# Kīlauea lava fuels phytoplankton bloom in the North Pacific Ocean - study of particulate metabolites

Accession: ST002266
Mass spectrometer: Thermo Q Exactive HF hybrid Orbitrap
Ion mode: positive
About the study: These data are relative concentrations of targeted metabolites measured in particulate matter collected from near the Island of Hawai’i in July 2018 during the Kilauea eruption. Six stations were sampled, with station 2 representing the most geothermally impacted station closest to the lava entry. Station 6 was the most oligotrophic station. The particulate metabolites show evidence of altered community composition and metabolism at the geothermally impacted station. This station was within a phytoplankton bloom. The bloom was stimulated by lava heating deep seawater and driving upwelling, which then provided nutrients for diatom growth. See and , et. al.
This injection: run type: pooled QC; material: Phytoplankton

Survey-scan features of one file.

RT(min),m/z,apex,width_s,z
1.12,175.9491,3.2e4,2,-
1.12,180.5748,6.1e4,2,-
1.12,181.1223,3.9e4,87,-
1.13,206.1387,2.3e5,2,-
1.13,189.1234,1.4e5,4,-
1.13,187.1441,4.0e4,2,-
1.13,191.9266,3.7e4,8,-
1.13,126.0055,3.5e4,4,-
1.13,284.8495,3.4e4,6,-
1.13,298.0420,3.2e4,8,-
1.13,103.0546,2.3e5,3,-
1.13,189.9591,1.8e5,139,-
1.13,107.0495,4.8e4,5,-
1.13,265.0156,3.6e4,6,-
1.13,167.9820,3.5e4,5,-
1.13,105.0702,3.4e4,4,-
1.13,185.1173,3.4e4,4,-
1.13,90.9772,3.2e4,6,-
1.13,224.0117,3.1e4,4,-
1.14,241.1045,7.2e4,9,-
1.14,149.0598,6.0e4,21,-
1.14,166.9907,3.3e4,5,-
1.14,113.0359,3.1e4,3,-
1.15,147.0804,5.9e4,14,-
1.15,157.0859,5.7e4,6,-
1.15,106.0655,3.8e4,77,-
1.15,230.0594,2.7e5,3,-
1.15,165.0910,1.7e5,15,-
1.15,143.0703,6.3e4,55,-
1.15,220.1180,3.9e4,2,-
1.15,172.9961,3.7e4,3,-
1.16,223.0939,2.1e5,13,-
1.16,183.1016,1.8e5,12,-
1.16,119.0858,1.1e5,19,-
1.16,137.0961,7.5e4,20,-
1.16,181.0260,5.8e4,2,-
1.16,163.0753,4.5e4,81,-
1.16,176.9521,4.2e4,102,-
1.16,200.1280,3.2e4,4,-
1.16,246.1700,9.8e4,11,-
1.16,141.9835,8.0e4,14,-
1.16,162.0774,7.4e4,3,-
1.16,211.0616,5.3e4,133,-
1.17,252.1091,6.9e5,3,1
1.17,136.0618,3.3e5,4,-
1.17,123.0806,8.2e4,41,-
1.17,169.5637,3.7e4,11,-
1.17,167.0696,3.1e4,5,-
1.17,319.8793,3.4e4,3,-
1.18,114.9718,2.5e5,161,-
1.18,203.1390,1.5e5,4,-
1.18,260.1604,1.0e5,6,-
1.18,110.5220,1.4e5,4,-
1.18,313.1757,9.2e4,3,-
1.18,187.0942,3.8e4,2,-
1.18,200.1644,3.7e4,2,-
1.20,200.9912,5.8e4,9,-
1.20,172.9961,4.0e4,2,-
1.20,233.1495,8.8e4,4,-
1.20,119.0606,8.5e4,3,-
1.21,182.0673,5.2e4,3,-
1.21,181.0972,3.2e4,2,-
1.21,180.1594,8.7e4,3,-
1.21,141.9835,8.2e4,5,-
1.21,156.1020,5.6e4,2,-
1.21,97.0081,5.4e4,20,-
1.21,152.1281,3.7e4,2,-
1.22,117.0912,5.9e4,3,-
1.22,172.9956,3.8e4,2,-
1.22,311.2078,3.6e4,2,-
1.22,159.9692,4.9e5,150,-
1.22,216.0954,1.4e5,27,-
1.22,322.1874,6.3e4,3,-
1.22,135.9454,4.1e4,31,-
1.22,269.1132,3.4e4,2,-
1.22,249.1849,3.1e4,13,-
1.23,137.0458,6.6e5,3,1
1.23,148.9770,6.5e5,160,-
1.23,176.9719,6.4e5,162,-
1.23,166.9431,6.4e4,70,-
1.23,171.1015,5.1e4,42,-
1.23,107.9508,4.8e4,22,-
1.23,297.1922,5.6e4,4,-
1.23,173.9583,4.1e4,25,-
1.23,139.9633,3.2e4,10,-
1.24,122.0602,1.5e5,2,-
1.24,90.9482,1.2e5,37,-
1.24,292.9420,3.8e4,66,-
1.25,217.9538,4.5e4,32,-
1.26,313.2235,6.2e4,3,-
1.26,239.1027,3.5e4,2,-
1.26,122.5686,3.3e4,2,-
1.26,119.0494,7.1e4,3,-
1.26,111.0607,5.2e4,3,-
1.26,149.0449,3.4e4,2,-
1.27,99.0809,1.2e5,9,-
1.27,156.9660,1.2e5,175,-
1.27,116.9722,8.9e4,117,-
1.27,125.9612,5.8e4,20,-
1.27,130.5573,3.9e4,2,-
1.27,245.0955,3.2e4,7,-
1.27,296.6057,7.0e4,4,-
1.27,128.0546,3.2e4,3,-
1.28,261.1445,2.1e5,5,-
1.28,301.1151,1.1e5,5,-
1.28,118.9676,3.8e4,106,-
1.28,111.5221,4.1e4,9,-
1.28,157.9739,3.8e4,30,-
1.28,161.9696,3.2e4,8,-
1.29,271.2017,8.1e4,3,-
1.29,180.5743,5.8e4,7,-
1.29,128.9509,5.4e5,230,-
1.30,143.1067,1.9e5,4,-
1.31,256.1755,4.8e5,3,1
1.31,284.2068,4.4e5,3,1
1.31,214.9002,5.0e4,8,-
1.31,172.9960,3.8e4,8,-
1.31,213.2834,5.4e4,19,-
1.32,167.0701,3.7e4,11,-
1.32,201.1098,1.0e5,5,-
1.32,213.9694,7.9e4,32,-
1.32,253.1182,4.7e4,3,-
1.32,274.1219,3.3e4,4,-
1.33,194.1288,1.9e5,3,-
1.33,268.1040,1.6e5,3,-
1.33,213.1961,1.3e5,3,-
1.33,141.9835,7.9e4,7,-
1.33,253.1480,5.5e4,3,-
1.33,152.0567,5.4e5,3,-
1.33,310.1399,4.6e4,3,-
1.33,129.0536,3.5e4,39,-
1.34,275.1101,1.4e5,3,-
1.34,253.1282,7.0e4,3,-
1.34,270.1548,5.7e4,2,-
1.34,223.1077,5.5e4,2,-
1.34,298.1861,4.2e4,2,-
1.34,321.1520,3.5e4,1,-
1.34,283.1289,3.2e4,1,-
1.35,200.9909,5.3e4,3,-
1.35,316.1967,5.1e4,3,-
1.35,116.0167,4.1e4,2,-
1.36,122.0603,1.4e5,89,-
1.36,232.1544,7.5e4,5,-
1.37,150.0852,1.3e5,3,-
1.37,125.0711,4.3e4,21,-
1.37,172.9953,4.2e4,7,-
1.37,234.0674,3.5e4,3,-
1.37,94.5461,1.5e5,3,-
1.37,127.0504,9.9e4,3,-
1.37,111.0920,3.5e4,47,-
1.38,178.0863,1.6e5,2,-
1.38,271.2016,1.3e5,2,-
1.38,208.1333,7.7e4,3,-
1.38,168.0254,3.6e4,12,-
1.39,130.9665,3.3e5,166,-
1.39,100.5104,1.2e5,115,-
1.39,180.5742,4.2e4,10,-
1.39,184.9609,3.6e4,133,-
1.39,170.0270,8.9e4,228,-
1.39,200.9910,5.8e4,3,-
1.39,354.0888,3.5e4,22,-
1.40,129.0547,3.9e4,18,-
1.40,237.1233,3.8e4,1,-
1.40,105.0703,3.9e4,23,-
1.41,245.0956,3.2e4,3,-
1.42,166.0863,4.0e4,2,-
1.42,226.0386,3.8e4,3,-
1.42,141.0545,3.5e4,21,-
1.43,178.0723,7.0e4,4,-
1.43,117.1025,6.1e4,4,-
1.43,311.1238,5.2e4,3,-
1.43,359.1814,4.3e4,4,-
1.43,127.0391,4.0e4,29,-
1.43,151.0754,3.7e4,78,-
1.43,90.5074,3.1e4,3,-
1.44,111.5222,5.5e4,10,-
1.44,311.2078,4.3e4,3,-
1.44,149.9561,3.4e4,4,-
1.45,141.9835,8.6e4,4,-
1.45,172.9962,4.3e4,6,-
1.45,248.1699,3.6e4,9,-
1.45,150.9959,3.4e4,4,-
1.45,154.9669,3.9e4,107,-
1.46,283.0060,3.1e4,9,-
1.47,246.0366,8.0e4,2,-
1.47,141.9835,8.5e4,5,-
1.47,111.5219,4.7e4,2,-
1.48,230.0594,3.2e5,3,1
1.48,157.0859,7.0e4,76,-
1.48,143.0274,5.6e4,2,-
1.48,247.1666,2.5e5,9,-
1.49,226.1438,4.3e4,6,-
1.49,142.0863,4.1e4,4,-
1.49,241.1183,5.5e4,2,-
1.50,403.1211,4.2e4,3,-
1.50,229.1548,6.2e4,4,-
1.50,137.0268,4.5e4,3,-
1.50,263.9259,3.3e4,11,-
1.51,213.2833,4.6e4,9,-
1.51,214.9002,4.2e4,9,-
1.52,170.0812,3.2e4,2,-
1.53,181.1273,9.1e4,2,-
1.53,99.0141,8.6e4,14,-
1.53,253.1183,7.2e4,3,-
1.53,138.0883,4.7e4,2,-
1.53,248.1316,4.0e4,4,-
1.53,169.1273,3.9e4,3,-
1.53,231.1703,9.2e4,4,-
1.53,111.5221,6.3e4,5,-
1.54,139.0754,1.2e5,93,-
1.54,222.6109,4.3e4,4,-
1.55,200.0377,3.3e4,3,-
1.55,109.0420,3.2e4,2,-
1.55,120.0810,3.4e4,4,-
1.56,196.0830,3.5e5,2,-
1.56,223.1077,8.8e4,3,-
1.56,200.9912,6.4e4,17,-
1.56,169.0088,3.8e4,16,-
1.57,171.0992,1.5e5,4,-
1.58,280.1292,5.4e4,2,-
1.58,127.9669,3.4e4,7,-
1.58,226.0531,1.7e5,271,-
1.59,94.5467,1.3e5,12,-
1.59,111.5221,5.1e4,4,-
1.59,168.0098,3.7e4,19,-
1.60,167.1067,6.9e4,58,-
1.60,223.0965,8.4e4,2,-
1.62,141.9835,1.0e5,6,-
1.62,163.0423,5.5e4,3,-
1.62,231.1703,9.7e4,4,-
1.63,90.5074,3.4e4,11,-
1.63,283.1751,7.3e5,3,1
1.63,194.0673,4.1e5,2,1
1.63,305.1571,3.8e5,3,1
1.63,328.2330,2.4e5,3,1
1.64,94.5461,1.1e5,38,-
1.65,97.5148,9.7e4,100,-
1.65,101.5280,3.3e4,8,-
1.65,151.9408,3.2e4,6,-
1.66,180.5741,4.7e4,9,-
1.67,237.1233,7.0e4,3,-
1.67,111.5220,5.1e4,3,-
1.67,149.0234,4.7e5,65,-
1.67,96.0530,3.1e5,21,-
1.67,188.5634,1.8e5,14,-
1.67,215.0867,1.7e5,22,-
1.67,184.5399,1.1e5,4,2
1.67,174.9567,1.1e5,122,-
1.67,141.9835,8.9e4,3,-
1.67,293.9993,7.9e4,8,-
1.67,96.9614,7.0e4,140,-
1.67,114.9644,6.9e4,147,-
1.67,185.5590,5.1e4,3,-
1.67,319.1363,5.1e4,3,-
1.67,173.9594,4.5e4,40,-
1.67,187.1263,4.5e4,6,-
1.67,340.0719,4.0e4,24,-
1.67,360.2227,3.9e4,5,-
1.67,196.5497,3.9e4,23,-
1.67,238.0673,3.7e4,13,-
1.67,354.0887,3.4e4,14,-
1.67,177.5516,3.3e4,9,-
1.68,231.1162,7.7e5,22,-
1.68,176.5537,5.7e5,22,2
1.68,219.0474,5.5e5,152,1
1.68,259.1475,5.2e5,27,1
1.68,215.0895,3.6e5,20,-
1.68,200.9723,1.9e5,159,-
1.68,255.0110,1.3e5,15,-
1.68,354.0331,1.2e5,19,-
1.68,279.1591,9.7e4,23,-
1.68,314.1809,9.6e4,3,-
1.68,316.0527,8.5e4,15,-
1.68,294.1447,7.4e4,3,-
1.68,317.0910,5.8e4,12,-
1.68,298.0420,5.3e4,18,-
1.68,265.1483,5.1e4,2,-
1.68,274.1219,4.2e4,19,-
1.68,197.0481,3.7e4,12,-
1.68,161.9695,3.6e4,97,-
1.68,315.0953,3.6e4,11,-
1.68,257.1317,3.3e4,2,-
1.68,380.0951,3.3e4,5,-
1.68,99.0141,9.4e4,4,-
1.68,208.5749,7.4e4,14,-
1.68,222.6095,6.7e4,9,-
1.68,191.9561,6.1e4,111,-
1.68,274.0895,5.6e4,8,-
1.68,228.2322,4.4e4,12,-
1.68,297.1544,3.8e4,2,-
1.68,370.0663,3.6e4,5,-
1.68,279.0304,3.5e4,23,-
1.68,198.1853,3.3e4,13,-
1.69,181.0717,6.9e4,16,-
1.69,111.5217,5.6e4,3,-
1.69,239.0335,3.7e4,16,-
1.69,237.0749,1.1e5,10,-
1.69,232.1197,7.6e4,15,-
1.69,391.0305,4.9e4,13,-
1.69,267.1338,4.3e4,3,-
1.69,283.0059,3.8e4,60,-
1.69,200.0376,3.5e4,68,-
1.69,231.9708,3.3e4,178,-
1.69,233.1120,3.2e4,33,-
1.70,102.0917,6.4e5,5,1
1.70,204.9668,8.4e4,156,-
1.70,302.1961,7.6e4,3,-
1.70,159.0110,7.3e4,26,-
1.70,155.9746,5.2e4,131,-
1.70,278.8904,3.4e4,25,-
1.70,141.9835,1.0e5,5,-
1.70,213.2832,9.3e4,3,-
1.70,214.9003,8.6e4,4,-
1.70,135.1169,3.2e4,47,-
1.71,148.1121,5.4e4,27,-
1.71,293.8549,3.7e4,19,-
1.71,177.9482,3.3e4,15,-
1.71,326.0381,3.2e4,3,-
1.71,228.1051,7.4e4,60,-
1.71,136.0757,4.8e4,24,-
1.71,140.9958,4.5e4,108,-
1.71,329.0397,4.3e4,12,-
1.71,447.3469,3.3e4,10,-
1.72,167.5484,1.2e5,10,-
1.72,197.1221,8.2e4,3,-
1.72,196.1159,5.2e4,3,-
1.72,195.1096,4.7e4,3,-
1.73,185.1173,3.4e4,24,-
1.73,97.0401,3.3e4,24,-
1.74,223.0965,1.0e5,154,-
1.74,229.0723,4.8e4,202,-
1.74,176.9274,3.6e4,76,-
1.74,237.0005,3.6e4,18,-
1.76,186.9563,5.0e5,184,-
1.76,99.0141,9.2e4,3,-
1.76,281.1496,4.0e4,3,-
1.76,167.0702,3.8e4,16,-
1.76,429.2709,3.1e4,2,-
1.77,114.0737,7.2e5,4,1
1.77,215.1253,2.2e5,6,1
1.77,145.0001,6.8e4,176,-
1.77,222.6095,5.8e4,5,-
1.77,193.1435,5.1e4,5,-
1.77,101.0965,4.2e4,123,-
1.77,228.0688,3.7e5,268,-
1.77,134.0635,5.8e4,5,-
1.77,165.0458,4.4e4,17,-
1.77,180.5747,4.3e4,8,-
1.78,141.9836,9.7e4,5,-
1.78,270.1336,7.9e4,4,-
1.79,210.0584,4.1e5,256,-
1.79,225.0293,3.2e4,29,-
1.79,97.9692,3.1e4,6,-
1.80,146.9613,1.5e5,165,-
1.80,216.0958,1.9e5,13,-
1.80,295.1289,8.9e4,4,-
1.81,151.9786,3.7e4,124,-
1.81,130.1591,5.4e5,3,1
1.81,117.9598,9.4e4,144,-
1.81,114.9673,6.3e4,127,-
1.81,148.9533,3.1e4,8,-
1.82,99.0140,8.5e4,2,-
1.82,172.9774,8.2e4,140,-
1.82,169.9976,6.8e4,248,-
1.82,159.9648,6.4e4,123,-
1.82,195.0877,3.5e4,248,-
1.83,94.5471,7.9e4,5,-
1.83,284.1492,3.7e4,2,-
1.84,111.5220,6.5e4,4,-
1.84,260.9356,3.4e4,16,-
1.86,99.0141,8.8e4,3,-
1.87,90.5074,4.2e4,73,-
1.87,407.0923,3.6e4,2,-
1.87,112.5199,3.2e4,3,-
1.88,385.1104,1.7e5,3,-
1.88,111.5221,4.7e4,4,-
1.89,303.8837,1.9e5,168,-
1.89,141.9835,1.0e5,8,-
1.89,222.6096,5.4e4,8,-
1.89,214.9002,4.9e4,2,-
1.89,213.2832,4.8e4,2,-
1.89,174.9766,4.5e4,104,-
1.89,180.5746,3.8e4,2,-
1.89,236.9386,3.2e4,124,-
1.90,259.0998,5.5e4,3,-
1.90,139.9879,3.1e5,227,-
1.90,99.0141,8.9e4,3,-
1.91,94.5472,6.7e4,36,-
1.92,133.9747,8.1e4,139,-
1.92,135.9702,4.0e4,81,-
1.92,180.5744,3.6e4,3,-
1.92,171.1012,4.0e4,3,-
1.93,112.9671,8.4e4,132,-
1.93,209.1198,5.1e4,3,-
1.94,208.1160,5.4e5,3,1
1.94,191.0894,5.3e5,3,1
1.95,111.0206,6.4e5,79,-
1.95,216.0956,1.6e5,9,-
1.95,248.0506,6.6e4,159,-
1.95,192.0928,5.7e4,3,-
